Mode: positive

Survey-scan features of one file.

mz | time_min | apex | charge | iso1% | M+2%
317.194 | 0.38 | 1.0e4 | - | - | -
352.065 | 0.38 | 9.4e3 | - | - | -
504.276 | 0.38 | 6.7e3 | 1 | 43 | -
348.072 | 0.39 | 6.0e4 | 1 | 9 | -
247.044 | 0.39 | 4.6e4 | 1 | 8 | -
230.097 | 0.39 | 4.0e4 | - | - | -
416.239 | 0.39 | 3.0e4 | - | - | -
343.211 | 0.39 | 2.9e4 | - | - | -
363.190 | 0.39 | 2.7e4 | - | - | -
345.215 | 0.39 | 2.6e4 | 1 | 22 | -
186.108 | 0.39 | 2.5e4 | - | - | -
542.371 | 0.39 | 2.2e4 | 1 | 33 | -
360.225 | 0.39 | 1.9e4 | - | - | -
272.173 | 0.39 | 1.9e4 | - | - | -
276.120 | 0.39 | 1.9e4 | - | - | -
546.307 | 0.39 | 1.5e4 | - | - | -
560.286 | 0.39 | 1.5e4 | 1 | 31 | -
244.168 | 0.39 | 1.4e4 | - | - | -
867.248 | 0.39 | 1.4e4 | 1 | 33 | -
375.226 | 0.39 | 1.3e4 | - | - | -
851.271 | 0.39 | 1.3e4 | 1 | 33 | -
517.272 | 0.39 | 1.3e4 | - | - | -
324.059 | 0.39 | 1.3e4 | - | - | -
371.112 | 0.39 | 1.2e4 | - | - | -
374.220 | 0.39 | 1.2e4 | - | - | -
373.220 | 0.39 | 1.1e4 | - | - | -
461.273 | 0.39 | 1.0e4 | - | - | -
315.203 | 0.39 | 9.4e3 | - | - | -
473.276 | 0.39 | 8.2e3 | - | - | -
359.208 | 0.39 | 8.0e3 | - | - | -
488.264 | 0.39 | 7.9e3 | - | - | -
474.267 | 0.39 | 7.2e3 | - | - | -
387.230 | 0.39 | 7.1e3 | - | - | -
331.207 | 0.39 | 6.9e3 | - | - | -
303.206 | 0.39 | 6.5e3 | - | - | -
518.266 | 0.39 | 6.2e3 | - | - | -
447.169 | 0.39 | 6.0e3 | - | - | -
390.237 | 0.39 | 5.9e3 | - | - | -
475.267 | 0.39 | 5.8e3 | - | - | -
249.110 | 0.39 | 5.7e3 | - | - | -
403.088 | 0.39 | 5.6e3 | - | - | -
160.132 | 0.40 | 4.1e4 | 1 | 10 | -
158.027 | 0.40 | 2.8e4 | - | - | -
386.243 | 0.40 | 2.5e4 | - | - | -
188.127 | 0.40 | 2.3e4 | - | - | -
176.038 | 0.40 | 2.1e4 | - | - | -
112.050 | 0.40 | 2.0e4 | - | - | -
263.018 | 0.40 | 1.9e4 | - | - | -
541.305 | 0.40 | 1.5e4 | - | - | -
430.242 | 0.40 | 1.5e4 | - | - | -
362.015 | 0.40 | 1.5e4 | - | - | -
327.069 | 0.40 | 1.2e4 | - | - | -
346.043 | 0.40 | 1.1e4 | - | - | -
306.130 | 0.40 | 1.1e4 | - | - | -
189.126 | 0.40 | 1.1e4 | - | - | -
271.154 | 0.40 | 1.0e4 | - | - | -
247.202 | 0.40 | 1.0e4 | - | - | -
187.109 | 0.40 | 1.0e4 | - | - | -
136.061 | 0.40 | 1.0e4 | - | - | -
333.141 | 0.40 | 8.7e3 | - | - | -
194.047 | 0.40 | 8.4e3 | - | - | -
334.127 | 0.40 | 8.4e3 | - | - | -
344.088 | 0.40 | 7.7e3 | - | - | -
441.113 | 0.40 | 7.6e3 | - | - | -
152.056 | 0.40 | 7.3e3 | - | - | -
418.258 | 0.40 | 6.4e3 | - | - | -
238.039 | 0.40 | 6.1e3 | - | - | -
530.302 | 0.40 | 5.7e3 | - | - | -
460.253 | 0.40 | 5.6e3 | - | - | -
405.211 | 0.40 | 4.4e4 | 1 | 17 | -
192.161 | 0.40 | 1.2e4 | - | - | -
173.091 | 0.40 | 7.1e3 | - | - | -
192.031 | 0.41 | 7.6e3 | - | - | -
254.011 | 0.42 | 5.8e3 | - | - | -
176.121 | 0.42 | 1.1e4 | - | - | -
202.039 | 0.42 | 7.1e3 | - | - | -
147.112 | 0.42 | 6.1e3 | - | - | -
161.979 | 0.43 | 8.5e3 | - | - | -
193.930 | 0.43 | 8.0e3 | - | - | -
136.931 | 0.43 | 2.5e4 | - | - | -
292.199 | 0.43 | 8.4e3 | - | - | -
169.035 | 0.43 | 6.3e3 | - | - | -
204.996 | 0.44 | 7.9e3 | - | - | -
195.968 | 0.45 | 1.8e4 | - | - | -
646.045 | 0.46 | 8.1e3 | 1 | 19 | -
218.983 | 0.47 | 1.1e4 | - | - | -
270.952 | 0.47 | 8.5e3 | - | - | -
172.975 | 0.48 | 6.3e3 | - | - | -
128.950 | 0.50 | 1.4e4 | - | - | -
156.042 | 0.51 | 9.1e3 | - | - | -
146.026 | 0.51 | 9.1e3 | - | - | -
192.032 | 0.52 | 7.4e3 | - | - | -
316.055 | 0.52 | 3.3e4 | - | - | -
140.999 | 0.52 | 1.8e4 | - | - | -
77.038 | 0.52 | 1.6e4 | - | - | -
88.021 | 0.52 | 1.3e4 | - | - | -
277.103 | 0.53 | 2.0e4 | - | - | -
160.132 | 0.53 | 7.7e3 | - | - | -
202.038 | 0.53 | 1.5e4 | - | - | -
527.158 | 0.54 | 1.4e4 | 1 | 18 | -
247.044 | 0.54 | 1.2e4 | - | - | -
196.986 | 0.54 | 1.2e4 | - | - | -
434.117 | 0.54 | 1.1e4 | 2 | 35 | -
851.260 | 0.54 | 6.2e3 | - | - | -
334.122 | 0.54 | 6.2e3 | - | - | -
361.183 | 0.54 | 5.8e4 | 1 | 13 | -
189.123 | 0.54 | 1.6e4 | - | - | -
327.065 | 0.54 | 1.4e4 | - | - | -
186.112 | 0.54 | 1.3e4 | - | - | -
346.039 | 0.54 | 8.3e3 | - | - | -
515.646 | 0.54 | 6.6e3 | 2 | 35 | -
362.011 | 0.54 | 6.2e3 | - | - | -
112.050 | 0.55 | 3.0e4 | - | - | -
324.058 | 0.55 | 1.7e4 | - | - | -
596.172 | 0.55 | 9.7e3 | 2 | 47 | -
192.159 | 0.55 | 8.9e3 | - | - | -
201.006 | 0.55 | 3.3e4 | - | - | -
110.013 | 0.55 | 3.2e4 | - | - | -
152.003 | 0.55 | 2.8e4 | 1 | 6 | -
226.961 | 0.55 | 2.5e4 | - | - | -
309.049 | 0.55 | 1.6e4 | 1 | 8 | -
203.040 | 0.55 | 1.4e4 | - | - | -
236.070 | 0.55 | 1.3e4 | - | - | -
173.011 | 0.55 | 8.4e3 | - | - | -
277.032 | 0.55 | 7.0e3 | - | - | -
237.027 | 0.56 | 3.4e4 | - | - | -
113.963 | 0.56 | 2.8e4 | 1 | 7 | -
170.012 | 0.56 | 2.7e4 | 1 | 5 | -
110.975 | 0.56 | 2.6e4 | - | - | -
188.022 | 0.56 | 2.1e4 | - | - | -
128.986 | 0.56 | 2.0e4 | - | - | -
136.023 | 0.56 | 1.8e4 | - | - | -
297.015 | 0.56 | 1.6e4 | - | - | -
290.136 | 0.56 | 1.3e4 | - | - | -
252.988 | 0.56 | 9.8e3 | - | - | -
154.035 | 0.56 | 6.8e3 | - | - | -
346.996 | 0.56 | 1.5e4 | - | - | -
393.006 | 0.56 | 6.4e3 | - | - | -
145.049 | 0.56 | 6.3e3 | - | - | -
134.117 | 0.57 | 1.4e4 | - | - | -
441.108 | 0.57 | 7.5e3 | 1 | 19 | -
96.044 | 0.57 | 7.7e3 | - | - | -
337.052 | 0.57 | 6.6e3 | - | - | -
302.970 | 0.57 | 6.1e3 | - | - | -
135.028 | 0.58 | 8.7e3 | - | - | -
265.023 | 0.59 | 3.2e4 | - | - | -
324.044 | 0.59 | 2.6e4 | 1 | 12 | -
308.090 | 0.59 | 1.1e4 | 1 | 13 | -
311.030 | 0.60 | 2.8e4 | 1 | 12 | -
193.003 | 0.60 | 2.7e4 | - | - | -
272.967 | 0.60 | 2.5e4 | - | - | -
156.020 | 0.60 | 1.4e4 | 2 | 13 | -
120.020 | 0.60 | 1.2e4 | 1 | 7 | -
160.030 | 0.60 | 9.7e3 | - | - | -
224.039 | 0.60 | 7.0e3 | - | - | -
401.061 | 0.60 | 7.0e3 | - | - | -
288.028 | 0.60 | 6.1e3 | - | - | -
206.021 | 0.60 | 5.7e3 | - | - | -
110.034 | 0.60 | 4.3e4 | - | - | -
357.036 | 0.60 | 3.5e4 | 1 | 22 | -
409.001 | 0.60 | 2.8e4 | 1 | 12 | -
374.025 | 0.60 | 2.7e4 | 1 | 17 | -
205.021 | 0.60 | 2.7e4 | - | - | -
237.989 | 0.60 | 2.0e4 | - | - | -
295.062 | 0.60 | 1.4e4 | - | - | -
138.671 | 0.60 | 8.7e3 | - | - | -
108.514 | 0.60 | 8.5e3 | - | - | -
239.006 | 0.60 | 7.4e3 | - | - | -
341.058 | 0.60 | 7.1e3 | 1 | 30 | -
94.040 | 0.60 | 6.5e3 | - | - | -
291.999 | 0.60 | 6.4e3 | - | - | -
247.138 | 0.60 | 6.0e3 | - | - | -
140.067 | 0.60 | 5.7e3 | - | - | -
117.519 | 0.61 | 1.1e4 | - | - | -
236.970 | 0.61 | 9.9e3 | - | - | -
499.027 | 0.61 | 9.2e3 | - | - | -
239.009 | 0.61 | 7.2e3 | - | - | -
404.015 | 0.63 | 8.8e3 | 1 | 20 | -
347.023 | 0.63 | 8.7e3 | - | - | -
229.152 | 0.64 | 1.4e4 | 1 | 13 | -
110.008 | 0.65 | 1.8e4 | - | - | -
282.119 | 0.66 | 1.4e4 | 1 | 14 | -
405.210 | 0.67 | 3.6e4 | 1 | 17 | 3
269.529 | 0.68 | 1.2e4 | 2 | 27 | -
255.006 | 0.68 | 6.8e3 | - | - | -
343.021 | 0.68 | 6.6e3 | - | - | -
221.011 | 0.68 | 5.8e3 | - | - | -
236.995 | 0.68 | 4.0e4 | - | - | -
136.014 | 0.68 | 3.8e4 | - | - | -
154.041 | 0.68 | 3.0e4 | - | - | -
130.050 | 0.68 | 2.9e4 | - | - | -
110.034 | 0.68 | 2.3e4 | - | - | -
202.517 | 0.68 | 7.4e3 | - | - | -
320.030 | 0.68 | 7.0e3 | - | - | -
273.041 | 0.68 | 6.2e3 | - | - | -
172.014 | 0.68 | 5.6e3 | 2 | 16 | -
241.156 | 0.69 | 1.3e4 | - | - | -
250.093 | 0.69 | 9.8e3 | 1 | 12 | -
223.032 | 0.69 | 8.8e3 | 2 | 20 | -
273.038 | 0.69 | 6.1e3 | - | - | -
